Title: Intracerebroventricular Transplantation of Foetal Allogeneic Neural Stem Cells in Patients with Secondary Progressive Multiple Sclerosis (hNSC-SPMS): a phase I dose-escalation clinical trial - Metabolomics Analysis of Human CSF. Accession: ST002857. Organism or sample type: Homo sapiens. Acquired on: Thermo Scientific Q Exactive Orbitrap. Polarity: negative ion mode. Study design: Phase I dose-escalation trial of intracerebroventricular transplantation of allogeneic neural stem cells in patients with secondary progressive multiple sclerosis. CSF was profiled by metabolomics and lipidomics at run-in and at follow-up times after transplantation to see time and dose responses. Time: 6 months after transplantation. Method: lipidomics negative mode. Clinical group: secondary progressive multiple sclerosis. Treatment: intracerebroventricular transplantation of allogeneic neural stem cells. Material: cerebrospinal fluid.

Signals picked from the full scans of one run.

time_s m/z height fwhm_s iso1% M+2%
58 230.0934 8.2e3 10 - -
58 285.1358 7.5e3 2 - -
58 194.9051 2.8e4 36 - -
58 257.1406 9.8e3 11 - -
58 302.1623 9.1e3 9 - -
58 237.1608 8.0e3 5 - -
59 239.1288 1.3e4 5 - -
59 271.1666 1.1e4 13 - -
59 133.0508 7.2e3 4 - -
59 508.1211 1.1e4 18 - -
59 229.1190 9.7e3 6 - -
59 212.0931 7.0e3 5 - -
59 351.0163 6.9e3 4 - -
60 195.1385 1.4e4 10 - -
60 236.8705 6.5e3 4 - -
60 213.0777 7.1e3 4 - -
61 223.1335 2.5e4 8 - -
61 131.0603 1.8e4 39 - -
61 255.0548 1.6e4 8 - -
61 201.0614 1.5e4 31 - -
61 184.0095 1.3e4 35 - -
61 253.1196 9.1e3 12 - -
61 203.1185 7.3e3 5 - -
62 244.9976 8.6e3 5 - -
62 206.9057 1.3e4 31 - -
62 191.0191 7.9e3 4 - -
62 197.1542 6.9e3 4 - -
63 320.1981 1.1e4 4 - -
63 204.1235 8.0e3 3 - -
63 154.0864 4.6e4 43 - -
63 324.1932 1.0e4 4 - -
63 212.0748 1.0e4 4 - -
63 335.9752 8.5e3 9 - -
63 345.0344 1.0e4 7 - -
63 187.1081 8.9e3 5 - -
64 301.1444 1.0e4 9 - -
64 238.8917 9.4e3 10 - -
64 297.2438 1.6e4 38 - -
64 158.1258 9.4e3 6 - -
64 219.0884 8.2e3 3 - -
65 244.1554 1.1e4 18 - -
65 374.0455 1.3e4 15 - -
65 294.1463 1.3e4 35 - -
65 160.9346 1.2e4 16 - -
65 191.1012 1.1e4 26 - -
65 126.9037 9.6e3 4 - -
65 374.9920 8.6e3 2 - -
65 196.0974 1.7e4 40 - -
65 300.0439 1.6e4 4 - -
65 200.1287 1.6e4 38 - -
65 200.1732 1.1e4 5 - -
65 288.1820 1.0e4 14 - -
66 140.0706 8.0e4 47 - -
66 169.0974 5.9e4 46 - -
66 171.1018 4.0e4 115 - -
66 240.1354 1.5e4 41 - -
66 167.1180 1.5e4 42 - -
66 142.0499 9.9e3 10 - -
66 165.0853 9.9e3 7 - -
66 134.8935 7.8e3 4 - -
66 157.1224 9.8e4 47 - -
66 236.1401 7.8e4 96 - -
66 284.1619 3.0e4 59 - -
66 189.1025 2.8e4 27 - -
66 251.1402 2.6e4 44 - -
66 322.1774 2.0e4 18 - -
66 268.1667 1.6e4 9 - -
66 203.9042 1.1e4 33 - -
66 145.0608 8.9e3 4 - -
67 138.0550 3.9e4 45 - -
67 225.1601 2.6e4 37 - -
67 180.1134 2.3e4 61 - -
67 174.0010 2.1e4 6 - -
67 242.2207 2.1e4 13 - -
67 279.1718 2.1e4 16 - -
67 192.9807 2.0e4 7 - -
67 225.7569 1.6e4 9 - -
67 127.0501 1.5e4 79 - -
67 447.0821 1.2e4 8 - -
67 156.0768 1.0e4 3 - -
67 153.1024 9.6e4 46 - -
67 218.0061 8.6e4 105 - -
67 222.9331 4.7e4 7 - -
67 197.1290 4.6e4 120 - -
67 255.1349 4.2e4 62 - -
67 159.0140 3.1e4 36 - -
67 238.1558 2.5e4 61 - -
67 238.1197 2.2e4 54 - -
67 150.0550 2.1e4 54 - -
67 235.9784 2.0e4 35 - -
67 242.1396 2.0e4 21 - -
67 216.1236 1.8e4 46 - -
67 169.0610 1.8e4 40 - -
67 226.1079 1.7e4 4 - -
67 194.1179 1.7e4 14 - -
67 179.1182 1.7e4 44 - -
67 296.1614 1.3e4 7 - -
67 228.0210 1.3e4 3 - -
67 182.1009 1.3e4 7 - -
67 149.0598 1.0e4 7 - -
68 238.6720 1.1e5 4 - -
68 223.6766 6.1e4 2 - -
68 322.0509 3.8e4 5 - -
68 275.1143 3.8e4 10 - -
68 224.6718 3.5e4 5 - -
68 594.1232 2.5e4 12 - -
68 201.9038 1.9e4 41 - -
68 403.0532 1.8e4 5 - -
68 231.1344 1.6e4 59 - -
68 267.1356 1.6e4 4 - -
68 160.0870 1.5e4 3 - -
68 146.0813 1.5e4 48 - -
68 189.0067 1.4e4 17 - -
68 257.2395 1.4e4 20 - -
68 201.3222 1.3e4 5 - -
68 191.1283 1.1e4 33 - -
68 136.0393 7.7e3 5 - -
68 223.1217 6.8e4 5 - -
68 161.0446 6.0e4 11 - -
68 238.6775 4.6e4 4 - -
68 201.0615 2.8e4 20 - -
68 239.1642 2.3e4 9 - -
68 400.9447 2.3e4 4 - -
68 278.1508 2.1e4 13 - -
68 173.0923 1.5e4 21 - -
68 190.0977 7.6e4 19 - -
68 158.9745 7.1e4 21 - -
68 267.1716 2.1e4 44 - -
68 212.1403 2.0e4 17 - -
68 160.9345 1.6e4 17 - -
68 158.0351 1.2e4 14 - -
68 186.0663 1.2e4 6 - -
68 141.0738 1.0e4 4 - -
68 155.0606 9.7e3 4 - -
69 153.1022 8.0e4 3 - -
69 210.1244 4.5e4 47 - -
69 216.1138 3.0e4 59 - -
69 173.0712 2.9e4 60 - -
69 185.0925 2.4e4 51 - -
69 595.1210 2.2e4 4 - -
69 200.0824 2.1e4 48 - -
69 292.1669 1.6e4 10 - -
69 212.0750 1.3e4 5 - -
69 162.8925 6.3e4 15 - -
70 241.1809 3.6e4 28 - -
70 223.6802 3.0e4 5 - -
70 129.0545 1.0e4 13 - -
70 130.0861 9.1e3 7 - -
70 223.3793 8.3e4 4 - -
70 209.1290 7.6e4 110 - -
70 237.1240 2.6e4 4 - -
70 249.1241 2.3e4 6 - -
70 446.0850 2.2e4 27 - -
70 242.2209 1.7e4 11 - -
70 181.0975 8.4e4 59 - -
70 140.0706 7.8e4 7 - -
70 207.1134 6.9e4 58 - -
70 155.0816 4.1e4 83 - -
70 215.0094 2.6e4 52 - -
70 187.0869 2.0e4 57 - -
70 264.9516 1.7e4 11 - -
70 445.2961 1.6e4 6 - -
70 134.0600 1.4e4 31 - -
70 160.0507 1.3e4 15 - -
70 176.0919 1.2e4 6 - -
70 129.0909 9.7e3 5 - -
71 146.9649 6.0e4 23 - -
71 223.1190 5.2e4 5 - -
71 253.2172 2.6e4 40 - -
71 745.1384 2.5e4 6 - -
71 154.0499 1.8e4 53 - -
71 221.1040 1.4e4 5 - -
71 171.0191 1.4e4 29 - -
71 164.0900 1.1e4 5 - -
71 305.1621 1.1e4 4 - -
71 264.1355 3.1e4 49 - -
71 289.1669 1.9e4 11 - -
71 264.1716 1.9e4 18 - -
71 276.1715 1.4e4 7 - -
71 187.1080 1.3e4 3 - -
71 173.1175 1.2e4 12 - -
71 214.1086 1.2e4 7 - -
71 240.1355 1.1e4 4 - -
72 150.0662 9.2e4 5 - -
72 222.6852 4.7e4 2 - -
72 192.1022 1.6e4 52 - -
72 237.8712 1.3e4 4 - -
72 306.1822 1.3e4 8 - -
72 313.1775 9.4e3 3 - -
72 204.9402 8.0e3 4 - -
72 183.1132 9.8e4 112 - -
72 147.0553 3.8e4 59 - -
72 138.0549 3.2e4 46 - -
72 175.0869 3.1e4 56 - -
72 141.0658 3.0e4 94 - -
72 219.0074 2.5e4 23 - -
72 247.1200 1.9e4 9 - -
72 245.1405 1.8e4 6 - -
72 143.0814 1.4e4 9 - -
72 271.1660 1.4e4 3 - -
72 158.0712 1.3e4 6 - -
72 387.0266 1.2e4 3 - -
72 200.7273 1.2e4 6 - -
72 320.1978 1.1e4 6 - -
72 224.1030 1.0e4 4 - -
72 137.0345 1.0e4 5 - -
72 146.0600 8.1e3 5 - -
72 301.0056 3.0e4 8 - -
72 214.0978 1.8e4 9 - -
72 270.2152 1.6e4 7 - -
72 272.1506 1.4e4 3 - -
72 265.1311 1.4e4 2 - -
72 263.1402 1.4e4 5 - -
72 226.1199 1.3e4 8 - -
72 271.2283 1.2e4 4 - -
72 291.1468 1.1e4 4 - -
72 194.1297 9.7e3 3 - -
73 241.1558 2.3e4 34 - -
73 249.1240 1.4e4 4 - -
73 204.1231 1.0e4 7 - -
73 162.0186 8.6e3 4 - -
73 195.1384 1.5e4 8 - -
73 400.9988 1.5e4 7 - -
73 154.1057 1.3e4 35 - -
73 244.1204 1.2e4 4 - -
73 247.1444 1.2e4 3 - -
73 191.1281 1.2e4 6 - -
73 200.9031 1.2e4 4 - -
74 301.1443 1.6e4 10 - -
74 208.9500 1.1e4 3 - -
74 595.1005 1.1e4 6 - -
74 217.0986 9.5e3 3 - -
74 137.0709 1.0e5 3 - -
74 195.1134 7.1e4 98 - -
74 151.0867 5.7e4 56 - -
74 165.1024 3.1e4 103 - -
74 254.1509 2.0e4 8 - -
74 237.0435 1.2e4 3 - -
74 178.0866 1.4e4 10 - -
74 202.9388 9.3e3 3 - -
75 671.1003 8.1e3 2 - -
75 140.0705 7.7e4 4 - -
75 200.1283 1.7e4 9 - -
75 259.1198 1.4e4 11 - -
75 138.0742 1.2e4 48 - -
75 316.9790 1.2e4 3 - -
75 183.1381 1.2e4 8 - -
75 205.1168 8.6e3 2 - -
76 143.0451 7.7e4 12 - -
76 158.0813 1.9e4 58 - -
76 341.2078 1.6e4 8 - -
76 262.1193 1.0e4 2 - -
76 175.1333 9.0e3 17 - -
76 282.1827 1.1e4 3 - -
77 238.6725 8.6e4 3 - -
77 200.7271 1.5e4 3 - -
77 522.0836 1.1e4 6 - -
77 146.0235 9.0e3 6 - -
77 150.0080 5.7e4 8 - -
77 210.1128 1.9e4 12 - -
77 245.1509 1.8e4 10 - -
77 143.9904 1.6e4 51 - -
77 166.0612 1.5e4 5 - -
77 173.1176 1.5e4 10 - -
77 194.0815 1.4e4 15 - -
77 185.1286 1.4e4 8 - -
77 226.1559 1.4e4 3 - -
77 142.0497 1.3e4 10 - -
77 147.0664 1.2e4 10 - -
77 135.0440 1.2e4 12 - -
77 126.9037 1.1e4 12 - -
77 201.0777 1.1e4 7 - -
77 173.0923 9.2e3 4 - -
77 150.0742 8.1e3 6 - -
77 351.0347 1.6e4 4 - -
77 360.0166 1.5e4 4 - -
77 257.1752 1.1e4 2 - -
77 184.1168 8.9e3 4 - -
77 151.0695 7.4e3 4 - -
78 226.1441 2.9e4 7 - -
78 255.1718 1.8e4 12 - -
78 171.0767 1.5e4 15 - -
78 154.1057 1.3e4 10 - -
78 182.1177 1.2e4 12 - -
78 223.6814 2.4e4 2 - -
78 134.0599 1.3e4 13 - -
78 176.0918 1.3e4 5 - -
78 305.0313 1.3e4 8 - -
78 301.0406 1.2e4 3 - -
78 137.0344 8.7e3 2 - -
78 145.0857 7.9e3 6 - -
79 238.6775 5.0e4 7 - -
79 224.6763 1.9e4 6 - -
79 187.0974 7.9e3 2 - -
79 253.1553 2.4e4 12 - -
79 294.1825 1.6e4 12 - -
79 165.0771 1.0e4 4 - -
79 150.0662 9.0e4 6 - -
79 165.0659 4.5e4 36 - -
79 199.1083 2.1e4 59 - -
79 299.0510 2.0e4 14 - -
79 280.1666 1.7e4 12 - -
79 189.1239 1.6e4 22 - -
79 184.1082 1.4e4 17 - -
79 192.9805 1.3e4 3 - -
79 303.0236 1.1e4 6 - -
79 128.0340 7.7e3 2 - -
80 161.0446 5.1e4 4 - -
80 157.0347 4.4e4 28 - -
80 152.0707 3.5e4 120 - -
80 281.1512 1.9e4 10 - -
80 200.1731 1.6e4 17 - -
80 150.0079 5.4e4 4 - -
80 447.1343 3.7e4 5 - -
80 222.3181 2.5e4 4 - -
80 149.0598 8.3e3 6 - -
80 228.2049 3.1e4 7 - -
80 297.2438 1.9e4 17 - -
80 168.0018 1.6e4 21 - -
80 189.0063 1.5e4 18 - -
81 497.1673 3.3e4 18 - -
81 376.9876 1.8e4 8 - -
81 158.0712 1.6e4 4 - -
81 158.9745 8.6e4 14 - -
81 148.0758 5.0e4 44 - -
81 223.1224 4.9e4 6 - -
81 255.0546 3.2e4 7 - -
81 345.0345 2.5e4 8 - -
81 238.9563 2.1e4 7 - -
81 218.9986 1.5e4 11 - -
81 139.0501 1.4e4 10 - -
81 174.9537 1.4e4 12 - -
82 223.1330 5.4e4 5 - -
82 190.9853 1.7e4 19 - -
82 167.1179 1.4e4 5 - -
82 192.9805 1.4e4 3 - -
82 214.0975 1.3e4 6 - -
82 189.9784 1.2e4 5 - -
82 343.0372 6.8e4 74 - -
82 174.9916 3.9e4 56 - -
82 375.0425 2.4e4 6 - -
82 145.0759 1.7e4 7 - -
82 288.1813 1.3e4 4 - -
83 319.0336 1.1e5 6 - -
83 153.1022 8.0e4 2 - -
83 167.0816 6.5e4 4 - -
83 146.9647 5.2e4 2 - -
83 377.0581 4.9e4 4 - -
83 225.3767 4.1e4 5 - -
83 333.0493 3.0e4 5 - -
83 332.0527 3.0e4 5 - -
83 249.1350 2.1e4 5 - -
83 478.2524 2.0e4 5 - -
83 358.0135 1.9e4 3 - -
83 201.3222 1.6e4 8 - -
83 200.7271 1.5e4 4 - -
83 133.0759 1.0e4 5 - -
83 172.1414 9.9e3 5 - -
83 134.0459 7.8e3 6 - -
83 128.0705 7.6e3 3 - -
83 151.0695 6.7e3 4 - -
83 137.0708 1.0e5 9 - -
83 140.0705 8.6e4 3 - -
83 181.0975 8.5e4 66 17 -
83 248.1405 6.2e4 66 - -
83 151.0866 5.0e4 64 - -
83 222.9377 4.9e4 7 - -
83 301.0054 3.0e4 3 - -
83 233.1292 2.3e4 24 - -
83 284.1698 2.3e4 4 - -
83 322.1774 2.3e4 3 - -
83 159.0555 1.8e4 59 - -
83 157.0610 1.5e4 55 - -
83 129.0544 1.4e4 5 - -
83 156.0558 1.1e4 7 - -
83 185.1285 1.1e4 5 - -
83 184.1167 1.0e4 3 - -
83 226.9868 8.4e4 6 - -
83 164.0819 7.5e4 5 - -
83 157.1224 6.8e4 5 - -
83 161.0445 5.0e4 3 - -
83 227.1399 2.2e4 61 - -
83 257.1509 2.1e4 42 - -
83 274.1566 1.7e4 10 - -
83 341.2075 1.7e4 2 - -
83 151.0602 1.6e4 5 - -
83 208.9759 1.5e4 3 - -
83 136.0756 1.0e4 4 - -
84 284.2676 4.0e4 43 - -
84 185.1176 3.2e4 76 - -
84 327.1929 2.0e4 2 - -
84 202.1079 1.8e4 56 - -
84 287.1517 1.7e4 4 - -
84 126.0548 1.5e4 18 - -
84 170.0926 1.5e4 13 - -
84 194.0815 1.4e4 3 - -
84 130.0649 1.3e4 4 - -
84 197.1172 1.3e4 4 - -
84 182.1176 1.2e4 4 - -
84 199.1333 3.4e4 119 - -
